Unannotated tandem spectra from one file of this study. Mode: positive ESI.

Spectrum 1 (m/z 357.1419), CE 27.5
# HIGH (over 25%)
198.0528

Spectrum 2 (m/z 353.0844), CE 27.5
# HIGH (over 25%)
353.0844
# MID (5 to 25%)
69.0342, 71.0319, 85.0290, 161.0298, 173.0287, 198.0528, 245.0511
# LOW (up to 5%)
112.8965, 127.0389, 185.0307, 301.7616, 309.3799, 317.2371

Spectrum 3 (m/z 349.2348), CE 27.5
# HIGH (over 25%)
349.2349
# LOW (up to 5%)
57.0706, 67.0549, 69.0705, 79.0552, 81.0702, 88.1126, 91.0548, 105.0704, 107.0491, 119.0854, 133.1012, 161.2069, 163.1114, 171.1170, 235.1309, 236.1637, 236.7923, 237.1679, 249.1456, 293.2292, 326.2054

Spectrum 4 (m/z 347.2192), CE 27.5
# HIGH (over 25%)
347.2192
# LOW (up to 5%)
57.2574, 77.8051, 101.4303, 135.7760, 138.2440, 280.1978

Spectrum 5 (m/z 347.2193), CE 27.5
# HIGH (over 25%)
347.2194
# LOW (up to 5%)
55.0551, 56.9656, 57.0708, 67.0549, 69.0707, 70.0658, 79.0550, 81.0708, 91.0545, 93.0707, 95.0866, 105.0701, 107.0856, 109.1010, 126.8761, 149.0125, 149.0233, 193.0494, 209.1151, 249.1467, 285.3013

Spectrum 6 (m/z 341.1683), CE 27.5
# HIGH (over 25%)
182.0789
# MID (5 to 25%)
110.0580
# LOW (up to 5%)
142.0863, 183.0821, 341.1687

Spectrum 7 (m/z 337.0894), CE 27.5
# HIGH (over 25%)
337.0902
# MID (5 to 25%)
78.0955, 163.0391, 256.1015, 307.8609

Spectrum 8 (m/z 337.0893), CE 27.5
# HIGH (over 25%)
70.0287, 337.0856
# MID (5 to 25%)
59.9199, 86.0746, 98.9759, 110.9763, 231.2408

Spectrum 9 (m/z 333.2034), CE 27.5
# HIGH (over 25%)
333.2035
# LOW (up to 5%)
60.9582, 67.0551, 79.0548, 93.0707, 95.0189, 98.9846, 103.9539, 105.0702, 162.9266, 207.1584, 232.1429, 241.0925, 242.0975

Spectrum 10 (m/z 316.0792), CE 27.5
# HIGH (over 25%)
136.0757, 316.0787
# MID (5 to 25%)
56.0196, 104.9217, 106.0600, 146.9595, 154.0864, 230.0801, 239.0615, 282.0728

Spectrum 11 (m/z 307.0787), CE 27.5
# HIGH (over 25%)
307.0791
# MID (5 to 25%)
110.0985, 119.0192, 245.9367

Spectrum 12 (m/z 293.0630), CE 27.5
# HIGH (over 25%)
293.0630
# MID (5 to 25%)
145.9035, 204.0325, 221.9752
# LOW (up to 5%)
184.0601

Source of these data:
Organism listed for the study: Artocarpus heterophyllus
MS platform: Q Exactive
Title: Reference metabolome of Artocarpus heterophyllus, several tissues, redundant spectra removed
